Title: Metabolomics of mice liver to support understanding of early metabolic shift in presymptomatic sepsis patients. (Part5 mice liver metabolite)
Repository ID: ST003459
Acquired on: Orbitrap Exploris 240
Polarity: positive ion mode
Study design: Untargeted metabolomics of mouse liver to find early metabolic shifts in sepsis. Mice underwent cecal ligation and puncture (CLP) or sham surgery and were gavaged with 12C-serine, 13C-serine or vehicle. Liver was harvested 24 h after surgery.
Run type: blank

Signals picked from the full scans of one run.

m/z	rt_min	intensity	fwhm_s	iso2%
132.958	0.07	6.6e5	5	-
132.958	0.11	1.4e6	3	-
132.958	0.17	2.2e6	6	-
150.969	0.19	1.2e6	9	3
79.956	0.19	4.8e5	21	-
159.013	0.27	7.6e5	32	8
118.086	0.32	8.1e5	6	-
431.819	0.35	4.6e5	38	16
118.086	0.49	8.2e5	10	-
118.086	0.62	8.1e5	18	-
134.003	1.00	9.2e5	3	-
106.008	1.00	6.6e5	3	-
84.960	1.01	9.4e5	4	-
120.957	1.02	6.2e5	3	-
119.959	1.02	4.2e5	4	-
135.969	1.11	4.9e5	68	-
89.964	1.12	8.7e5	233	-
106.086	1.22	9.4e5	4	-
153.092	1.22	7.3e5	3	-
118.086	1.26	8.7e5	25	-
148.097	1.28	6.7e5	4	-
130.086	1.28	5.3e5	4	-
117.959	1.38	1.8e6	270	-
171.169	1.39	3.9e8	3	1
170.163	1.39	4.8e6	3	-
103.039	1.39	2.4e6	2	-
69.137	1.39	1.5e6	3	-
172.167	1.39	9.4e5	3	-
341.331	1.39	8.4e5	2	-
111.148	1.39	7.1e5	3	-
118.086	1.53	1.0e6	36	-
164.092	1.54	7.6e5	3	-
162.956	1.56	6.5e5	4	-
462.825	1.56	4.6e5	10	16
74.096	1.72	1.8e6	5	-
222.112	1.88	1.1e6	9	-
80.049	1.89	1.2e6	19	-
224.128	1.91	8.0e6	10	1
118.086	1.94	8.1e5	7	-
118.086	2.16	9.0e5	7	-
134.081	2.18	4.4e5	4	-
118.086	2.21	8.3e5	7	-
118.086	2.45	8.6e5	10	-
118.086	2.57	8.7e5	8	-
80.049	3.52	5.1e5	82	-
80.049	3.82	5.0e5	14	-
118.086	3.88	8.9e5	79	-
118.086	3.97	9.6e5	7	-
142.165	4.03	9.7e6	4	1
96.159	4.03	5.2e6	4	-
242.089	4.03	4.2e5	6	9
141.158	4.04	1.5e6	4	2
95.153	4.04	7.8e5	5	3
118.086	4.18	1.1e6	12	-
222.112	4.24	3.7e6	4	-
118.086	4.26	1.1e6	7	-
224.128	4.31	2.2e7	6	1
80.049	4.31	2.4e6	8	-
80.049	4.36	2.1e6	7	-
118.086	4.36	1.0e6	6	-
167.091	4.36	7.4e5	13	-
189.073	4.38	5.3e5	13	-
152.107	4.38	4.9e5	7	-
132.958	4.46	5.2e5	15	-
118.086	4.50	9.5e5	5	-
132.958	4.50	5.6e5	3	-
132.958	4.55	5.9e5	3	-
132.958	4.61	6.6e5	3	-
118.086	4.62	9.6e5	10	-
132.958	4.65	6.6e5	4	-
194.117	4.77	7.7e6	7	1
118.086	4.77	9.6e5	7	-
252.159	4.87	9.9e5	9	-
118.086	4.87	9.9e5	5	-
118.086	4.99	9.7e5	13	-
132.958	5.06	8.8e5	24	-
150.969	5.06	5.7e5	45	-
223.117	5.10	1.0e6	23	2
151.096	5.13	9.0e5	4	-
150.969	5.18	5.7e5	6	-
118.086	5.19	9.6e5	9	-
132.958	5.20	9.5e5	14	-
208.133	5.24	1.2e6	5	-
89.060	5.25	4.3e5	11	-
245.100	5.30	4.5e5	22	-
192.138	5.34	9.4e5	5	-
132.958	5.37	1.0e6	4	-
150.969	5.37	6.5e5	10	-
118.086	5.47	9.5e5	9	-
150.969	5.47	6.2e5	10	-
252.159	5.50	8.3e5	6	-
174.136	5.52	8.8e7	3	1
128.131	5.52	3.1e7	3	-
127.125	5.52	6.6e6	3	-
196.118	5.52	2.4e6	3	-
157.110	5.52	1.4e6	3	-
274.061	5.52	1.1e6	3	11
574.313	5.52	1.1e6	2	-
401.185	5.52	8.6e5	3	-
573.306	5.52	7.2e5	2	-
137.087	5.52	5.9e5	3	-
156.104	5.52	5.5e5	3	-
173.130	5.53	4.9e6	3	-
126.118	5.53	4.4e5	3	-
80.049	5.57	6.1e5	8	-
150.969	5.60	6.4e5	3	-
117.959	5.61	7.5e5	6	-
150.969	5.65	6.7e5	3	-
132.958	5.67	1.1e6	20	-
118.086	5.67	9.4e5	7	-
195.123	5.68	5.8e6	4	1
89.060	5.68	6.8e5	4	-
133.086	5.68	5.9e5	4	-
80.049	5.71	5.8e5	129	-
132.958	5.76	1.0e6	4	-
118.086	5.79	9.4e5	7	-
132.958	5.81	1.1e6	3	-
269.159	5.81	4.9e5	5	-
150.969	5.85	6.3e5	3	-
132.958	5.92	1.1e6	6	-
253.128	5.93	5.6e5	3	-
132.958	5.95	1.2e6	3	-
150.969	5.95	6.7e5	12	-
132.958	6.00	1.2e6	3	-
239.149	6.01	5.3e6	3	1
256.175	6.01	4.8e5	3	-
118.086	6.10	9.3e5	14	-
132.958	6.13	1.3e6	8	-
225.121	6.13	6.3e5	5	-
159.065	6.15	4.0e6	4	-
314.181	6.15	4.5e5	3	-
199.058	6.16	2.1e6	5	-
132.958	6.17	1.2e6	8	-
316.212	6.17	5.1e5	3	-
117.055	6.20	1.5e6	4	-
209.138	6.20	4.2e5	3	-
155.154	6.21	7.0e6	3	-
283.175	6.22	2.8e6	3	-
300.202	6.22	2.1e6	3	-
358.207	6.31	5.7e5	3	-
118.086	6.35	9.1e5	64	-
183.102	6.35	4.3e5	6	-
130.159	6.36	1.9e6	3	-
344.228	6.37	3.8e6	3	2
114.091	6.37	1.3e6	6	-
132.958	6.37	1.2e6	8	-
327.201	6.37	1.1e6	3	-
272.186	6.39	7.5e5	3	-
253.164	6.39	4.7e5	3	-
402.233	6.43	6.5e5	4	-
132.958	6.48	1.2e6	8	-
388.254	6.49	6.1e6	3	3
205.083	6.49	1.1e6	4	-
117.070	6.49	8.5e5	4	3
371.228	6.49	5.8e5	3	-
227.175	6.51	3.4e6	3	-
174.149	6.53	8.6e5	3	-
446.260	6.53	4.2e5	3	-
372.202	6.56	4.6e5	3	-
432.280	6.58	2.9e6	3	-
476.307	6.66	2.4e6	3	5
520.333	6.73	1.8e6	3	6
275.113	6.73	7.2e5	6	-
186.149	6.74	4.7e5	3	-
306.191	6.74	4.2e5	3	-
340.260	6.76	6.5e5	3	-
206.154	6.76	4.5e5	3	-
315.105	6.78	5.8e5	6	-
564.359	6.79	1.5e6	3	-
193.143	6.80	4.3e5	6	-
608.385	6.84	1.0e6	3	-
170.118	6.85	3.3e6	3	-
210.110	6.85	6.8e5	3	-
188.128	6.85	6.2e5	3	-
172.133	6.87	2.4e6	5	-
194.115	6.87	1.7e6	4	-
155.107	6.87	1.1e6	5	-
226.141	6.87	1.0e6	4	-
173.117	6.87	6.4e5	5	-
652.412	6.88	6.9e5	3	-
718.722	6.89	5.8e5	3	-
159.065	6.90	5.5e6	3	-
236.113	6.90	4.3e6	3	-
267.132	6.90	2.4e6	3	-
200.128	6.90	1.6e6	3	-
245.150	6.90	5.7e5	3	-
241.068	6.90	4.8e5	3	-
217.107	6.93	1.9e6	3	-
696.438	6.93	4.7e5	3	-
276.181	6.95	1.1e6	3	-
689.711	6.95	4.4e5	3	-
379.249	6.96	5.6e5	3	-
294.179	6.96	4.5e5	3	-
227.175	6.96	4.4e5	4	-
933.348	6.97	5.0e5	3	-
401.262	6.99	7.7e5	3	-
320.207	7.00	1.3e6	3	-
423.275	7.02	8.2e5	3	-
445.288	7.05	8.9e5	3	-
203.121	7.06	6.4e5	3	-
364.233	7.06	5.7e5	3	-
467.301	7.07	1.1e6	3	-
489.315	7.09	8.7e5	3	-
88.022	7.10	7.4e5	3	-
511.328	7.12	9.6e5	3	-
241.204	7.13	2.4e6	3	-
533.341	7.14	9.2e5	3	-
280.238	7.14	5.9e5	3	-
352.160	7.15	2.9e7	3	2
275.113	7.15	1.5e7	3	2
357.116	7.15	6.4e6	3	-
159.065	7.15	2.7e6	5	-
366.176	7.15	9.4e5	3	-
555.354	7.15	9.1e5	3	-
373.090	7.15	8.9e5	3	-
219.138	7.15	8.8e5	3	-
335.134	7.15	5.9e5	3	-
229.143	7.15	4.3e5	4	-
229.227	7.16	8.8e5	3	-
577.367	7.17	7.1e5	3	-
209.201	7.18	7.5e6	3	-
599.380	7.18	6.5e5	3	-
223.130	7.18	5.2e5	5	-
621.394	7.19	5.0e5	3	-
251.185	7.21	2.0e6	5	-
643.407	7.21	4.3e5	3	-
218.211	7.23	2.3e7	3	-
273.167	7.23	4.5e5	5	-
183.078	7.25	2.9e6	3	-
177.112	7.25	1.3e6	3	-
103.039	7.25	1.3e6	3	-
155.047	7.25	1.2e6	3	-
199.094	7.25	9.4e5	3	-
121.050	7.25	5.8e5	3	-
262.238	7.25	5.3e5	3	-
127.015	7.25	4.5e5	3	-
216.196	7.26	1.5e6	3	-
161.096	7.27	3.7e6	3	-
179.107	7.27	9.1e5	3	-
88.022	7.28	1.1e6	3	-
151.112	7.28	7.3e5	4	-
223.130	7.28	6.1e5	3	-
202.144	7.28	4.8e5	3	-
133.101	7.28	4.4e5	3	-
174.185	7.29	3.9e6	3	-
231.207	7.29	2.2e6	3	-
211.094	7.29	8.3e5	3	-
189.112	7.29	4.8e5	5	-
183.102	7.29	4.7e5	7	-
171.102	7.29	4.5e5	4	-
367.238	7.30	2.4e6	3	-
163.133	7.33	1.5e7	3	-
234.206	7.33	1.3e7	3	-
107.070	7.33	6.7e6	3	-
89.060	7.33	4.7e6	3	-
172.133	7.33	1.7e6	4	-
227.125	7.33	1.6e6	3	-
101.096	7.33	1.6e6	3	-
185.115	7.33	9.2e5	3	-
155.107	7.33	7.9e5	7	-
195.099	7.33	6.7e5	3	-
83.085	7.33	5.2e5	3	-
129.091	7.36	7.4e5	3	-
198.149	7.37	9.7e5	3	-
783.632	7.37	8.8e5	3	-
839.248	7.37	7.2e5	6	-
839.461	7.37	7.2e5	3	-
783.367	7.37	6.5e5	5	-
171.149	7.38	3.1e7	3	-
89.071	7.38	1.6e6	3	-
783.567	7.38	1.2e6	4	-
839.393	7.38	7.1e5	5	-
177.127	7.38	6.6e5	3	-
186.149	7.38	5.1e5	5	-
200.164	7.39	6.0e6	3	-
322.210	7.39	4.6e6	3	-
300.228	7.39	3.3e6	3	-
255.207	7.39	2.9e6	3	-
254.173	7.39	2.7e6	3	-
222.146	7.39	1.6e6	3	-
207.159	7.39	1.3e6	3	-
183.138	7.39	1.3e6	3	-
852.328	7.39	1.1e6	3	-
885.197	7.40	1.2e6	3	-
95.085	7.40	1.1e6	3	-
758.667	7.40	7.2e5	3	-
788.935	7.40	7.1e5	3	-
201.149	7.40	6.9e5	3	-
745.912	7.40	6.4e5	3	-
758.539	7.40	5.5e5	3	-
852.468	7.40	4.2e5	3	-
885.341	7.41	1.2e6	3	-
804.689	7.41	1.2e6	3	-
774.798	7.41	1.2e6	3	-
289.212	7.41	1.1e6	3	-
805.064	7.41	1.0e6	3	-
919.930	7.41	9.1e5	3	-
885.482	7.41	7.9e5	3	-
866.905	7.41	7.6e5	3	-
804.942	7.43	1.1e6	5	-
715.502	7.43	5.8e5	3	-
350.181	7.44	2.0e6	3	-
355.137	7.44	1.3e6	3	-
309.227	7.48	7.4e5	5	-
826.683	7.48	6.0e5	4	-
293.196	7.54	4.4e5	4	-
187.126	7.55	1.1e7	3	-
88.021	7.55	4.8e5	3	-
212.164	7.56	1.2e6	3	-
752.004	7.56	4.8e5	3	-
214.090	7.57	3.3e6	4	-
236.072	7.57	7.5e5	3	-
158.027	7.57	6.9e5	4	-
197.151	7.58	8.1e5	3	-
109.065	7.58	6.8e5	3	-
364.197	7.59	7.2e6	3	-
369.152	7.59	3.5e6	3	-
287.149	7.59	2.0e6	3	-
214.180	7.59	1.8e6	3	-
347.170	7.59	1.1e6	3	-
268.188	7.59	8.4e5	3	-
236.162	7.59	6.0e5	3	-
203.128	7.63	8.7e5	3	-
461.291	7.63	7.6e5	3	-
216.196	7.63	7.6e5	3	-
439.278	7.63	7.0e5	3	-
483.304	7.64	9.6e5	3	-
181.122	7.64	8.4e5	3	-
246.243	7.65	1.3e7	3	-
527.330	7.65	9.7e5	3	-
505.317	7.65	7.8e5	3	-
87.044	7.66	2.3e6	3	-
381.254	7.66	1.3e6	3	-
205.143	7.66	1.3e6	3	-
186.149	7.67	6.5e5	3	-
241.141	7.67	6.1e5	3	-
332.161	7.68	2.3e6	3	-
257.222	7.68	1.1e6	3	-
144.138	7.68	6.6e5	3	-
315.134	7.68	6.4e5	3	-
337.116	7.68	6.3e5	3	-
163.075	7.69	7.4e5	4	-
202.217	7.70	2.6e6	3	-
259.238	7.71	1.7e6	3	-
244.227	7.71	1.5e6	3	-
226.180	7.72	1.3e7	3	-
244.191	7.72	5.2e6	3	-
266.173	7.72	2.7e6	3	-
200.165	7.72	5.3e5	3	-
267.195	7.72	4.5e5	3	-
262.238	7.74	4.2e6	3	-
495.224	7.74	1.3e6	3	-
378.212	7.75	1.1e6	3	-
228.196	7.76	7.4e7	3	1
250.178	7.76	2.5e7	3	1
282.204	7.76	2.1e7	3	-
211.169	7.76	6.5e6	3	-
193.159	7.76	6.0e6	3	-
175.148	7.76	3.8e6	3	-
229.180	7.76	2.7e6	4	-
298.178	7.76	1.5e6	3	-
243.195	7.76	1.5e6	3	-
242.211	7.76	1.2e6	3	-
177.055	7.76	9.2e5	3	-
227.212	7.76	8.8e5	3	-
109.101	7.76	8.0e5	5	-
246.222	7.76	5.0e5	3	-
163.039	7.76	4.5e5	3	-
266.152	7.77	2.7e6	4	-
202.078	7.77	1.6e6	44	-
95.085	7.77	6.3e5	6	-
87.080	7.79	2.2e7	8	-
73.065	7.79	7.3e6	9	-
72.081	7.79	4.0e6	9	-
255.158	7.79	5.0e5	7	-
346.222	7.81	7.4e5	3	-
263.056	7.82	7.6e5	3	-
224.062	7.82	6.3e5	3	-
225.060	7.82	4.4e5	3	-
223.064	7.84	4.6e6	3	-
448.218	7.84	1.8e6	3	-
240.196	7.84	5.6e5	3	-
215.164	7.84	4.3e5	7	-
170.154	7.85	8.3e5	3	-
237.157	7.85	8.0e5	3	-
241.141	7.85	5.3e5	3	-
265.104	7.86	9.9e5	3	-
308.170	7.86	6.3e5	3	-
81.070	7.86	5.2e5	4	-
158.154	7.87	5.0e6	3	-
317.243	7.87	5.8e5	3	-
87.080	7.89	2.6e7	7	-
327.008	7.89	1.7e7	3	96
251.000	7.89	5.6e6	4	65
331.002	7.89	5.3e6	3	10
174.992	7.89	1.6e6	3	-
534.255	7.89	1.1e6	3	-
350.987	7.89	6.7e5	3	-
348.990	7.89	6.7e5	3	-
254.994	7.89	5.5e5	3	-
